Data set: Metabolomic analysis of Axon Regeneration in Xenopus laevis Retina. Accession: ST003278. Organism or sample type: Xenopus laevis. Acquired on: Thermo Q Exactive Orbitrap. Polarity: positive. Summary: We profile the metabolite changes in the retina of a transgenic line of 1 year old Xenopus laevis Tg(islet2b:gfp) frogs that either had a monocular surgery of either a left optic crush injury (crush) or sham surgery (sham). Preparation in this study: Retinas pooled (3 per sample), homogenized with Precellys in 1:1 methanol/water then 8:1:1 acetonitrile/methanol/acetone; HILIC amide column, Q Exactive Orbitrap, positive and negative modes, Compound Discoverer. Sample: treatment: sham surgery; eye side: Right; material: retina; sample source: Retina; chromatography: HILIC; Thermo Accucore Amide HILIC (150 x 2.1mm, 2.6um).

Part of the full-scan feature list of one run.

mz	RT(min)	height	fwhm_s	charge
104.1072	0.06	2.3e7	4	1
74.0970	0.06	1.2e7	4	1
102.0916	0.06	5.1e6	4	1
304.2991	0.06	3.1e6	4	-
298.3097	0.06	2.3e6	4	1
167.1540	0.06	2.0e6	4	1
113.1074	0.06	1.2e6	4	1
105.0425	0.06	1.0e6	4	-
282.3149	0.06	1.0e6	4	1
144.9819	0.06	9.8e5	4	-
104.1070	0.10	2.7e6	10	-
104.1071	0.15	4.9e6	4	-
86.0968	0.15	1.1e6	6	-
74.0969	0.17	2.3e6	9	-
284.3304	0.20	5.9e7	4	1
332.3302	0.20	7.1e6	4	1
304.2990	0.20	6.7e6	4	1
88.1125	0.20	6.4e6	4	1
298.3097	0.20	5.5e6	4	1
256.2992	0.20	5.0e6	4	1
105.0425	0.20	4.9e6	4	-
83.0608	0.20	3.9e6	4	-
105.1105	0.20	3.1e6	4	-
279.0926	0.20	2.6e6	4	1
167.1540	0.20	2.4e6	4	1
352.1815	0.20	2.3e6	4	1
113.1074	0.20	2.2e6	4	1
146.1173	0.20	2.2e6	4	-
282.3148	0.20	2.2e6	4	1
300.3253	0.20	2.0e6	4	1
75.1003	0.20	1.3e6	4	-
79.9902	0.20	1.3e6	3	-
360.3614	0.20	1.2e6	4	1
263.0882	0.20	1.2e6	4	1
300.2008	0.20	1.1e6	4	1
532.3830	0.20	1.1e6	4	1
203.1750	0.20	1.1e6	3	-
324.1503	0.20	1.0e6	4	1
353.1443	0.20	1.0e6	4	1
566.3439	0.20	1.0e6	4	1
118.1227	0.20	9.9e5	4	-
144.9819	0.20	9.8e5	4	-
318.2913	0.20	9.7e5	4	1
576.4090	0.20	9.3e5	4	-
87.1002	0.20	9.2e5	4	-
284.3303	0.41	2.1e7	7	1
332.3301	0.41	2.5e6	9	1
304.2989	0.41	2.4e6	9	1
298.3096	0.41	2.0e6	4	1
256.2991	0.41	2.0e6	5	1
167.1540	0.41	1.4e6	4	1
105.0425	0.41	1.2e6	4	1
279.0926	0.41	1.1e6	8	-
105.1105	0.41	1.1e6	4	-
113.1074	0.41	1.0e6	4	1
146.1173	0.41	9.8e5	4	1
74.0970	0.43	7.2e6	4	1
104.1071	0.48	5.3e6	5	-
74.0969	0.48	5.1e6	4	-
352.1814	0.50	9.5e5	8	1
284.3302	0.61	1.1e7	7	-
74.0969	0.61	3.6e6	9	-
74.0970	0.67	6.5e6	4	-
102.0916	0.67	1.6e6	4	1
304.2989	0.67	1.6e6	4	-
298.3096	0.67	9.2e5	4	1
104.1071	0.87	4.2e6	6	-
74.0969	0.90	4.5e6	3	-
74.0970	0.92	3.0e7	5	1
88.1125	0.92	5.5e6	4	1
105.0425	0.92	3.8e6	6	1
352.1815	0.92	3.0e6	5	1
105.1105	0.92	2.6e6	5	-
113.1074	0.92	2.5e6	6	1
167.1540	0.92	2.1e6	5	1
146.1173	0.92	2.1e6	5	-
125.1073	0.92	1.2e6	5	-
118.1227	0.92	1.1e6	5	1
87.1002	0.92	9.7e5	4	-
144.9819	0.92	9.0e5	5	-
279.0926	0.94	4.5e6	6	1
324.1503	0.94	1.7e6	6	-
282.3148	0.94	1.6e6	6	1
263.0882	0.94	1.0e6	6	1
79.9902	0.95	9.6e5	6	-
74.0971	0.97	1.5e6	5	-
284.3302	1.02	5.3e7	4	1
74.0969	1.02	1.4e7	5	1
279.0924	1.02	6.5e6	4	1
332.3300	1.02	6.5e6	4	1
304.2989	1.02	5.7e6	4	1
298.3095	1.02	4.8e6	4	1
256.2990	1.02	4.6e6	4	1
83.0608	1.02	3.9e6	4	1
205.0788	1.02	3.1e6	5	1
113.1073	1.02	2.4e6	4	1
300.3251	1.02	2.3e6	4	1
324.1501	1.02	2.1e6	4	1
146.1172	1.02	1.5e6	4	-
421.3159	1.02	1.3e6	3	1
167.1539	1.02	1.3e6	4	-
318.2912	1.02	1.3e6	4	1
360.3612	1.02	1.2e6	4	1
105.1105	1.02	1.2e6	4	-
344.2268	1.02	1.2e6	4	-
300.2007	1.02	1.1e6	4	1
388.2528	1.02	1.1e6	4	-
532.3828	1.02	9.8e5	4	1
125.1072	1.02	9.6e5	4	-
263.0881	1.02	9.3e5	4	-
100.1123	1.02	9.3e5	4	-
256.1746	1.02	9.2e5	4	1
576.4089	1.02	9.1e5	4	1
393.2847	1.04	1.2e6	3	1
305.1561	1.04	9.8e5	3	1
452.3205	1.04	9.2e5	3	1
284.3305	1.25	3.0e7	4	1
104.1072	1.25	6.4e6	4	1
279.0928	1.25	5.1e6	4	-
133.0758	1.25	4.2e6	6	-
304.2992	1.25	3.5e6	4	1
332.3304	1.25	3.4e6	4	1
256.2993	1.25	2.7e6	4	1
298.3098	1.25	2.5e6	4	1
113.1075	1.25	1.8e6	4	-
473.2632	1.25	1.3e6	15	1
144.9819	1.25	1.3e6	4	-
167.1540	1.25	1.1e6	4	-
198.0974	1.25	1.0e6	4	-
300.3254	1.25	1.0e6	4	1
210.1332	1.25	9.2e5	4	-
146.1173	1.25	9.1e5	3	-
105.0425	1.30	3.1e6	4	1
102.0915	1.30	1.9e6	5	1
429.3715	1.30	1.1e6	9	-
83.0608	1.32	4.4e6	6	-
205.0788	1.34	2.3e7	6	-
133.0757	1.41	1.4e7	5	1
74.0969	1.41	3.5e6	10	-
205.0788	1.43	4.4e7	4	1
133.0757	1.43	2.5e7	5	1
83.0608	1.43	1.9e7	4	-
432.2367	1.43	1.1e7	4	1
460.2678	1.43	8.5e6	4	1
301.2152	1.43	4.9e6	4	1
279.0924	1.43	4.6e6	4	-
393.2846	1.43	4.5e6	4	1
179.0632	1.43	2.8e6	4	1
430.2422	1.43	2.5e6	5	1
421.3159	1.43	2.5e6	4	1
399.2493	1.43	2.1e6	4	1
547.2785	1.43	1.8e6	4	1
299.1203	1.43	1.7e6	4	1
349.2725	1.43	1.5e6	4	1
452.3203	1.43	1.5e6	5	1
298.1275	1.43	1.4e6	4	1
123.0790	1.43	1.4e6	5	-
86.0968	1.43	1.3e6	4	-
210.1330	1.43	1.1e6	4	-
415.2101	1.43	1.0e6	4	1
219.0944	1.43	1.0e6	5	1
483.1639	1.43	9.6e5	10	1
173.1069	1.43	9.6e5	4	-
438.3775	1.43	9.1e5	4	1
83.0608	1.48	2.0e7	5	-
133.0757	1.48	1.6e7	4	-
83.0607	1.49	4.2e7	4	-
200.9960	1.55	1.2e6	8	1
83.0607	1.56	6.7e7	5	-
81.0451	1.56	1.2e7	4	1
82.0530	1.56	6.9e6	24	1
74.0969	1.56	6.3e6	8	-
95.0606	1.56	6.1e6	8	-
429.3713	1.56	1.5e6	9	1
437.1920	1.56	1.4e6	6	1
284.2124	1.56	1.0e6	17	1
578.9038	1.56	1.0e6	8	1
81.0451	1.60	1.0e7	14	1
144.9817	1.62	1.4e6	9	-
199.0006	1.63	2.8e6	9	1
105.0424	1.63	2.4e6	9	-
327.1327	1.63	1.6e6	4	-
83.0607	1.65	6.4e7	5	1
205.0788	1.67	3.0e7	6	-
207.0746	1.67	1.4e6	18	-
166.0858	1.67	1.1e6	22	1
301.2152	1.69	1.8e6	14	-
104.1071	1.72	1.8e6	5	1
102.0551	1.72	1.3e6	15	-
83.0607	1.74	6.9e7	7	-
205.0788	1.74	2.7e7	10	-
279.0924	1.74	6.7e6	24	1
198.0971	1.74	6.6e6	17	1
393.2846	1.74	2.9e6	17	-
367.2830	1.74	2.7e6	14	1
421.3158	1.74	1.6e6	17	-
399.2493	1.74	1.6e6	16	-
430.2421	1.74	1.6e6	17	-
134.0791	1.74	1.4e6	17	1
299.1203	1.74	1.2e6	16	-
349.2725	1.74	1.2e6	14	1
452.3202	1.74	1.2e6	17	-
298.1275	1.74	1.1e6	17	1
547.2785	1.74	1.0e6	13	1
217.1040	1.74	9.3e5	17	1
339.2518	1.74	9.0e5	15	1
95.0606	1.81	8.5e6	17	-
83.0607	1.83	7.2e7	4	-
212.1486	1.83	2.0e6	13	1
180.0584	1.83	1.8e6	14	1
195.1221	1.84	1.8e6	17	1
123.0551	1.84	1.8e6	17	-
239.1481	1.84	9.2e5	13	1
240.1797	1.84	8.9e5	17	1
83.0607	1.86	7.6e7	3	-
284.3301	1.86	2.6e7	18	1
74.0969	1.86	7.1e6	18	-
104.1071	1.86	5.3e6	4	-
86.0968	1.86	3.3e6	4	-
256.1745	1.86	2.8e6	14	1
332.3299	1.86	2.2e6	18	1
304.2988	1.86	2.1e6	18	-
300.2006	1.86	2.0e6	17	1
256.2990	1.86	1.8e6	19	1
298.3094	1.86	1.6e6	16	1
81.0451	1.88	1.2e7	8	1
83.0607	1.90	6.9e7	5	-
95.0606	1.90	7.6e6	9	-
83.0607	1.91	6.8e7	5	-
81.0451	1.91	1.3e7	5	1
83.0607	1.98	4.9e7	3	-
554.9039	1.98	1.4e6	6	1
578.9038	1.98	1.1e6	10	1
83.0607	2.02	6.1e7	7	-
82.0530	2.02	7.2e6	7	1
74.0969	2.02	6.8e6	12	-
95.0606	2.09	7.5e6	7	-
82.0529	2.09	7.0e6	16	-
200.9961	2.09	9.5e5	9	-
133.0758	2.11	9.2e6	7	1
105.0424	2.11	3.4e6	10	1
199.0006	2.11	2.4e6	10	-
327.1329	2.11	1.2e6	7	-
574.9093	2.11	1.2e6	9	1
83.0607	2.12	8.8e7	6	-
284.3302	2.12	2.9e7	12	1
205.0788	2.12	1.8e7	12	1
81.0451	2.12	1.3e7	14	1
279.0924	2.12	7.4e6	21	1
123.0789	2.12	4.6e6	41	-
198.0972	2.12	4.6e6	14	1
332.3300	2.12	2.6e6	17	1
304.2988	2.12	2.5e6	18	1
460.2678	2.12	2.4e6	14	1
256.2990	2.12	2.3e6	15	1
432.2367	2.12	2.3e6	10	1
104.1071	2.12	2.0e6	9	1
393.2847	2.12	1.9e6	8	1
298.3095	2.12	1.8e6	16	1
344.2267	2.12	1.5e6	15	1
367.2831	2.12	1.4e6	13	1
180.0585	2.12	1.3e6	8	-
86.0968	2.12	1.3e6	16	-
261.1301	2.12	1.2e6	5	1
179.0633	2.12	1.1e6	12	1
217.1041	2.12	1.0e6	4	1
421.3159	2.12	9.1e5	12	1
256.1746	2.14	2.8e6	9	1
300.2007	2.14	2.4e6	10	1
123.0552	2.14	1.8e6	12	1
212.1486	2.14	1.8e6	14	1
195.1222	2.14	1.5e6	13	-
388.2527	2.14	1.1e6	16	1
300.3251	2.14	9.5e5	16	1
239.1481	2.14	8.9e5	7	-
83.0608	2.16	7.7e7	4	-
83.0607	2.19	7.0e7	7	-
316.2108	2.19	5.6e6	17	-
328.1379	2.21	1.8e6	16	1
74.0969	2.28	9.2e6	13	-
81.0452	2.31	1.1e7	5	-
74.0969	2.31	9.8e6	6	-
83.0607	2.33	6.7e7	6	-
95.0606	2.35	9.0e6	5	-
82.0530	2.35	5.4e6	7	-
83.0607	2.37	6.2e7	4	-
81.0451	2.40	1.1e7	5	-
83.0607	2.47	6.0e7	8	-
578.9037	2.47	9.7e5	8	-
554.9039	2.47	9.3e5	8	-
82.0529	2.54	7.8e6	26	1
199.0006	2.54	1.5e6	9	1
105.0424	2.54	1.5e6	13	1
205.0788	2.56	6.4e6	21	-
83.0607	2.58	6.5e7	4	-
81.0451	2.59	1.2e7	5	-
86.0968	2.61	1.8e6	4	-
328.1379	2.66	1.6e6	12	1
344.2268	2.66	1.2e6	19	-
83.0607	2.68	8.0e7	10	-
337.2394	2.68	1.2e7	13	1
95.0606	2.68	9.7e6	25	-
360.3612	2.68	1.5e6	13	1
74.0969	2.70	1.5e7	4	1
316.2108	2.73	1.1e7	19	1
83.0607	2.75	8.0e7	4	-
81.0451	2.75	1.3e7	8	-
104.1071	2.75	2.8e6	8	-
83.0607	2.80	7.4e7	5	-
81.0451	2.80	1.4e7	8	1
95.0606	2.84	9.5e6	9	1
123.0789	2.84	4.8e6	21	1
284.3302	2.86	4.1e7	19	1
74.0969	2.86	2.1e7	12	1
279.0924	2.86	1.1e7	19	1
332.3300	2.86	9.4e6	18	1
104.1071	2.86	5.8e6	4	1
304.2988	2.86	5.1e6	19	1
86.0968	2.86	4.3e6	4	-
324.1501	2.86	3.4e6	15	1
256.2990	2.86	3.3e6	19	-
298.3094	2.86	2.5e6	5	1
146.1171	2.86	2.0e6	4	-
352.1812	2.86	2.0e6	5	1
87.0920	2.86	1.5e6	21	-
300.3250	2.86	1.4e6	5	1
298.3458	2.86	1.4e6	15	1
270.3146	2.86	1.2e6	15	1
318.2911	2.86	1.1e6	19	1
88.1124	2.86	1.1e6	4	-
368.4238	2.86	9.5e5	9	1
69.0453	2.86	9.0e5	19	-
83.0607	2.87	7.3e7	4	-
81.0451	2.89	1.2e7	5	-
83.0607	2.91	5.6e7	7	-
836.5196	2.96	3.7e6	4	1
123.0790	3.00	4.1e6	6	-
104.1072	3.00	2.3e6	4	-
86.0968	3.00	1.6e6	4	-
317.2142	3.00	1.2e6	5	-
82.0530	3.01	7.9e6	5	-
460.2679	3.01	1.2e6	7	1
199.0007	3.01	1.1e6	8	-
432.2368	3.01	1.0e6	6	1
83.0608	3.03	5.9e7	4	-
97.0398	3.03	3.7e6	95	-
138.0658	3.03	1.7e6	217	-
284.3303	3.10	5.9e7	4	1
279.0924	3.10	1.4e7	12	1
316.2110	3.10	1.3e7	3	1
205.0789	3.10	1.2e7	4	1
337.2396	3.10	1.1e7	4	1
332.3301	3.10	1.0e7	4	1
304.2989	3.10	6.6e6	4	1
133.0758	3.10	5.3e6	4	1
256.2990	3.10	4.9e6	21	1
298.3096	3.10	3.5e6	4	-
198.0972	3.10	2.8e6	5	1
300.2008	3.10	2.7e6	4	1
105.0425	3.10	2.6e6	4	-
256.1747	3.10	2.5e6	4	1
360.3613	3.10	2.2e6	4	1
113.1073	3.10	2.1e6	12	1
344.2269	3.10	2.0e6	4	1
300.3251	3.10	1.9e6	22	1
388.2529	3.10	1.7e6	4	1
125.1072	3.10	1.6e6	22	1
261.1302	3.10	1.2e6	5	-
393.2848	3.10	1.1e6	4	1
432.2791	3.10	1.1e6	4	1
328.1380	3.10	9.8e5	4	1
488.3567	3.10	9.7e5	12	1
532.3829	3.10	9.2e5	4	1
83.0607	3.17	8.6e7	4	-
82.0529	3.17	8.0e6	13	-
284.3302	3.19	4.8e7	16	-
104.1071	3.19	7.2e6	4	1
86.0968	3.19	6.8e6	4	1
102.0915	3.19	4.3e6	7	1
324.1501	3.19	3.0e6	21	1
146.1171	3.19	2.3e6	6	1
298.3458	3.19	2.0e6	10	1
352.1812	3.19	1.7e6	17	1
88.1124	3.19	1.5e6	4	-
270.3146	3.19	1.2e6	13	-
340.3926	3.19	9.8e5	18	1
599.3882	3.19	9.5e5	10	1
836.5197	3.20	3.7e6	23	1
74.0969	3.22	1.1e7	4	-
83.0607	3.24	7.8e7	5	-
273.0833	3.24	1.6e6	22	1
123.0790	3.26	4.9e6	13	-
182.1031	3.26	3.7e6	6	-
81.0451	3.27	1.4e7	4	1
83.0607	3.33	7.1e7	4	-
123.0789	3.33	4.5e6	5	-
279.0924	3.34	8.9e6	8	-
137.0454	3.36	4.9e7	9	-
74.0969	3.36	1.3e7	12	-
154.0719	3.36	7.5e6	12	1
